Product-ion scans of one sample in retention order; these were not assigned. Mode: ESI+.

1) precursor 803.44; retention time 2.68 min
391.0335 (11), 419.9843 (9), 467.1635 (9), 609.3489 (11), 723.3561 (10), 726.1555 (9), 759.1107 (51), 766.7831 (10), 767.3647 (14), 785.1409 (100)

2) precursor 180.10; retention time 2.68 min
109.9811 (15), 121.9310 (23), 124.0931 (9), 134.9582 (9), 135.9773 (12), 137.0220 (9), 138.0072 (53), 151.9764 (42), 161.9870 (100), 163.0601 (14)

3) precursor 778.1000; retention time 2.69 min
631.2375 (12), 668.5944 (13), 698.2256 (14), 713.5211 (10), 715.4000 (14), 716.1378 (11), 733.1263 (20), 734.2631 (24), 759.0040 (21), 760.1545 (100)

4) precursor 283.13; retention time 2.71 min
221.0773 (7), 223.1136 (8), 236.1530 (5), 237.1219 (20), 238.0735 (7), 239.1412 (12), 247.1512 (13), 264.2075 (22), 265.1201 (100), 266.0583 (12)

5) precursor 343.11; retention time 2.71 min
281.0490 (8), 282.1176 (4), 283.0121 (5), 297.0810 (16), 298.1291 (4), 299.1444 (14), 307.0511 (16), 324.1116 (10), 325.0830 (100), 326.0265 (21)

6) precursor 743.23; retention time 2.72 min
334.3836 (7), 418.9498 (9), 598.4760 (7), 605.6920 (8), 654.1597 (12), 699.3204 (21), 707.1984 (10), 711.1591 (8), 725.0621 (100), 725.6756 (12)

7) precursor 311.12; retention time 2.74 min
249.0921 (5), 250.9839 (9), 265.0456 (15), 266.0099 (5), 267.0989 (15), 275.0866 (8), 276.1730 (4), 283.1901 (6), 293.1178 (100), 294.0509 (15)

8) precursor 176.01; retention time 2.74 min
101.9763 (7), 130.0744 (42), 133.0194 (13), 134.0749 (13), 139.9959 (6), 147.0401 (12), 147.9732 (44), 157.0145 (38), 157.9928 (100), 158.9816 (33)

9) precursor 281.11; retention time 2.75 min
120.0699 (8), 219.0741 (10), 220.0587 (8), 235.0984 (17), 236.0848 (8), 237.1014 (14), 245.0950 (15), 262.1847 (26), 263.0655 (100), 264.0516 (20)

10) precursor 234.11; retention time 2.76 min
174.1175 (21), 176.0918 (7), 188.0482 (22), 190.0687 (13), 192.0642 (29), 196.1067 (9), 198.0729 (9), 206.1062 (20), 216.0875 (100), 216.9661 (12)

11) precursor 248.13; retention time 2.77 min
188.0033 (19), 188.9286 (9), 201.9852 (27), 203.9874 (21), 206.0959 (21), 212.2034 (10), 220.0507 (15), 230.0562 (100), 231.1091 (21), 238.8172 (10)

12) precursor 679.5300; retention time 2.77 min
571.4771 (7), 607.2604 (9), 615.3063 (8), 625.6906 (8), 634.1062 (7), 635.2972 (38), 644.7191 (7), 661.1657 (100), 662.1923 (29), 670.1334 (13)

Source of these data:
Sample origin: Ircinia campana
Instrument: 7T LTQ FT Ultra, Thermo Fisher Scientific
Method: reverse phase LC, positive ESI, FT-ICR
Treatment: exhalent seawater
Setting: near-shore hard bottom reef
Material: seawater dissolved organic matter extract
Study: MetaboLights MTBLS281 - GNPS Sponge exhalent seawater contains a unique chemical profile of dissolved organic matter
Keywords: Coral reef sea water
